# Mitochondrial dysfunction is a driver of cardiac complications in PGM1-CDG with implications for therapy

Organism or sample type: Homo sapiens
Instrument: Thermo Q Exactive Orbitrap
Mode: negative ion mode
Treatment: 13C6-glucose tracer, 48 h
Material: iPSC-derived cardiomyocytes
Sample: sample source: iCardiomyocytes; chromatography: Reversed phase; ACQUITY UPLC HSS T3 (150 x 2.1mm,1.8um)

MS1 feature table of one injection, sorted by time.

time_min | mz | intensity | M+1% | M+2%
19.46 | 269.013 | 5.7e5 | - | -
19.47 | 189.008 | 9.9e5 | - | -
19.52 | 155.002 | 3.0e6 | - | -
19.52 | 218.006 | 6.2e5 | - | -
19.53 | 234.976 | 7.8e6 | 6 | 4
19.54 | 147.030 | 9.4e5 | - | -
19.55 | 171.066 | 1.8e6 | - | -
19.56 | 260.186 | 7.4e5 | - | -
19.57 | 132.923 | 5.4e6 | - | -
19.57 | 116.921 | 5.2e6 | 7 | -
19.57 | 133.924 | 6.5e5 | - | -
19.58 | 99.082 | 1.6e6 | - | -
19.58 | 117.919 | 1.3e6 | - | -
19.58 | 208.950 | 8.1e5 | - | -
19.61 | 236.971 | 3.1e6 | - | -
19.63 | 141.092 | 1.1e7 | - | -
19.63 | 238.108 | 1.5e6 | 13 | -
19.66 | 203.129 | 1.6e6 | - | -
19.67 | 163.040 | 1.2e6 | - | -
19.68 | 141.092 | 1.1e7 | - | -
19.68 | 235.973 | 4.3e6 | - | -
19.69 | 147.030 | 1.1e6 | - | -
19.70 | 239.090 | 7.1e5 | - | -
19.71 | 212.075 | 1.2e7 | - | -
19.71 | 118.927 | 7.8e5 | - | -
19.72 | 157.087 | 9.5e6 | - | -
19.72 | 159.103 | 6.5e6 | - | -
19.74 | 481.977 | 1.4e6 | 13 | -
19.75 | 585.048 | 2.4e6 | 19 | 14
19.75 | 584.044 | 1.2e6 | - | -
19.76 | 141.092 | 1.2e7 | - | -
19.76 | 212.075 | 1.1e7 | - | -
19.76 | 579.028 | 1.4e6 | 22 | 12
19.76 | 590.064 | 1.3e6 | 24 | 19
19.77 | 221.139 | 1.1e6 | - | -
19.79 | 147.030 | 1.4e6 | - | -
19.79 | 158.090 | 8.1e5 | - | -
19.80 | 141.092 | 1.3e7 | - | -
19.81 | 234.976 | 7.3e6 | - | -
19.82 | 212.075 | 1.2e7 | - | -
19.83 | 158.119 | 5.1e6 | - | -
19.84 | 199.098 | 6.0e5 | - | -
19.87 | 212.075 | 1.2e7 | - | -
19.88 | 130.944 | 1.7e7 | - | -
19.88 | 159.103 | 7.0e6 | - | -
19.88 | 132.923 | 4.6e6 | - | -
19.89 | 187.098 | 4.9e6 | 8 | -
19.90 | 272.186 | 6.9e5 | - | -
19.91 | 212.075 | 1.2e7 | - | -
19.91 | 147.030 | 1.5e6 | - | -
19.94 | 141.092 | 1.6e7 | - | -
19.95 | 212.075 | 1.2e7 | - | -
19.95 | 198.114 | 1.4e6 | - | -
19.98 | 147.030 | 1.4e6 | - | -
19.98 | 200.166 | 5.5e5 | - | -
19.99 | 113.097 | 1.2e7 | - | -
20.04 | 214.181 | 2.6e6 | - | -
20.04 | 195.100 | 1.7e6 | 10 | -
20.06 | 113.097 | 1.4e7 | - | -
20.06 | 209.067 | 1.5e6 | - | -
20.07 | 286.238 | 1.9e6 | - | -
20.07 | 147.030 | 1.5e6 | - | -
20.09 | 114.092 | 1.0e6 | - | -
20.12 | 222.150 | 9.4e5 | - | -
20.13 | 121.030 | 2.9e6 | - | -
20.13 | 185.130 | 5.1e5 | - | -
20.14 | 87.009 | 7.9e6 | - | -
20.14 | 158.119 | 5.7e6 | - | -
20.14 | 132.923 | 5.4e6 | - | -
20.14 | 114.101 | 1.1e6 | - | -
20.14 | 240.124 | 7.0e5 | - | -
20.15 | 228.160 | 2.4e6 | 14 | -
20.15 | 274.166 | 2.3e6 | 13 | -
20.15 | 169.087 | 2.3e6 | 10 | -
20.16 | 212.075 | 1.2e7 | - | -
20.17 | 159.122 | 5.3e5 | - | -
20.18 | 186.114 | 4.1e6 | 10 | -
20.18 | 125.097 | 1.4e6 | - | -
20.22 | 72.993 | 5.3e5 | - | -
20.24 | 130.944 | 1.7e7 | - | -
20.25 | 184.098 | 1.6e6 | 10 | -
20.26 | 159.103 | 8.6e6 | - | -
20.26 | 115.040 | 6.0e6 | - | -
20.26 | 101.024 | 5.6e6 | - | -
20.26 | 171.103 | 4.7e6 | 10 | -
20.26 | 132.923 | 4.7e6 | - | -
20.26 | 147.030 | 1.7e6 | - | -
20.26 | 135.045 | 5.9e5 | - | -
20.26 | 270.207 | 5.5e5 | - | -
20.29 | 521.984 | 9.2e5 | 17 | -
20.29 | 527.001 | 6.9e5 | - | -
20.30 | 337.285 | 4.9e5 | 29 | -
20.31 | 182.119 | 9.9e5 | - | -
20.31 | 509.960 | 5.7e5 | - | -
20.31 | 129.019 | 5.4e5 | - | -
20.31 | 270.134 | 5.1e5 | - | -
20.31 | 485.971 | 4.9e5 | - | -
20.32 | 200.129 | 3.4e6 | - | -
20.32 | 240.124 | 7.5e5 | - | -
20.33 | 130.944 | 1.6e7 | - | -
20.33 | 482.961 | 1.1e7 | 11 | 5
20.33 | 487.978 | 6.2e6 | 19 | 15
20.34 | 212.075 | 1.1e7 | - | -
20.34 | 504.943 | 1.1e6 | - | -
20.34 | 486.975 | 6.7e5 | - | -
20.36 | 119.035 | 5.3e6 | - | -
20.36 | 147.030 | 1.6e6 | - | -
20.39 | 159.103 | 8.7e6 | - | -
20.39 | 202.108 | 2.7e6 | - | -
20.39 | 214.108 | 1.9e6 | 11 | -
20.39 | 147.030 | 1.8e6 | - | -
20.40 | 132.923 | 4.3e6 | - | -
20.43 | 130.944 | 1.6e7 | - | -
20.45 | 298.238 | 5.8e5 | - | -
20.46 | 256.228 | 1.5e6 | 20 | -
20.47 | 142.095 | 1.8e6 | - | -
20.49 | 130.944 | 1.7e7 | - | -
20.49 | 103.040 | 6.4e6 | - | -
20.49 | 147.030 | 1.8e6 | - | -
20.50 | 168.067 | 8.0e5 | - | -
20.55 | 250.108 | 5.5e5 | - | -
20.56 | 212.075 | 1.2e7 | - | -
20.56 | 224.129 | 1.8e6 | 13 | -
20.59 | 159.103 | 1.5e7 | - | -
20.61 | 212.075 | 1.2e7 | - | -
20.62 | 130.944 | 1.4e7 | - | -
20.68 | 141.017 | 1.5e7 | - | -
20.68 | 96.960 | 1.4e6 | - | -
20.69 | 241.106 | 5.5e5 | - | -
20.71 | 399.322 | 1.3e6 | 24 | -
20.71 | 623.938 | 4.8e5 | 29 | -
20.72 | 595.943 | 5.7e5 | 27 | -
20.73 | 618.921 | 8.8e5 | 19 | -
20.73 | 99.009 | 4.9e5 | - | -
20.75 | 527.971 | 1.9e6 | 12 | -
20.75 | 590.927 | 1.0e6 | 16 | -
20.76 | 130.944 | 1.1e7 | - | -
20.79 | 212.075 | 1.3e7 | - | -
20.79 | 510.002 | 5.0e6 | - | -
20.79 | 508.999 | 3.8e6 | - | -
20.79 | 145.014 | 3.5e6 | - | -
20.79 | 193.026 | 1.2e6 | - | -
20.80 | 147.030 | 1.8e6 | - | -
20.81 | 534.953 | 6.0e5 | - | -
20.81 | 532.987 | 1.0e6 | - | -
20.82 | 480.982 | 5.3e5 | 35 | -
20.83 | 161.107 | 9.3e5 | - | -
20.84 | 141.092 | 1.2e7 | - | -
20.85 | 116.929 | 1.2e7 | - | -
20.85 | 192.023 | 6.4e5 | - | -
20.88 | 141.017 | 8.2e6 | - | -
20.88 | 147.030 | 1.8e6 | - | -
20.89 | 191.020 | 4.0e6 | - | -
20.89 | 499.412 | 6.0e5 | 28 | -
20.90 | 319.212 | 1.9e6 | - | -
20.90 | 194.030 | 5.2e5 | - | -
20.93 | 212.075 | 1.3e7 | - | -
20.95 | 141.092 | 9.8e6 | - | -
20.95 | 130.944 | 9.6e6 | - | -
20.95 | 133.014 | 4.4e6 | - | -
20.95 | 175.061 | 7.6e5 | - | -
20.99 | 141.017 | 1.0e7 | - | -
20.99 | 242.140 | 2.0e6 | - | -
21.00 | 142.124 | 8.3e6 | 9 | -
21.00 | 186.113 | 5.0e6 | 10 | -
21.00 | 159.106 | 8.1e5 | - | -
21.01 | 244.939 | 5.0e5 | - | -
21.03 | 130.944 | 9.1e6 | - | -
21.10 | 130.944 | 1.0e7 | - | -
21.12 | 141.017 | 1.0e7 | - | -
21.14 | 141.017 | 1.1e7 | - | -
21.14 | 184.098 | 4.2e6 | 9 | -
21.15 | 256.119 | 5.9e5 | - | -
21.16 | 200.859 | 5.6e5 | - | -
21.22 | 141.017 | 1.2e7 | - | -
21.35 | 212.075 | 1.4e7 | - | -
21.35 | 287.242 | 5.6e5 | - | -
21.38 | 157.087 | 1.0e7 | - | -
21.41 | 128.108 | 8.4e5 | - | -
21.44 | 116.929 | 8.5e6 | - | -
21.44 | 212.165 | 1.4e6 | 13 | -
21.44 | 147.030 | 6.7e5 | - | -
21.45 | 286.238 | 3.2e6 | - | -
21.45 | 464.105 | 1.2e6 | 25 | -
21.46 | 141.017 | 1.6e7 | - | -
21.46 | 326.196 | 6.7e5 | - | -
21.46 | 239.090 | 5.0e5 | - | -
21.47 | 157.087 | 1.6e7 | 9 | -
21.47 | 113.097 | 4.0e6 | - | -
21.47 | 143.071 | 2.7e6 | 7 | -
21.47 | 141.017 | 1.7e7 | - | -
21.50 | 157.087 | 1.5e7 | - | -
21.52 | 207.012 | 1.2e6 | 11 | -
21.52 | 201.113 | 6.7e5 | - | -
21.52 | 147.030 | 6.7e5 | - | -
21.56 | 244.155 | 1.4e7 | 14 | 1
21.60 | 130.087 | 5.8e5 | - | -
21.68 | 116.929 | 9.3e6 | - | -
21.69 | 147.030 | 6.2e5 | - | -
21.69 | 252.124 | 5.3e5 | - | -
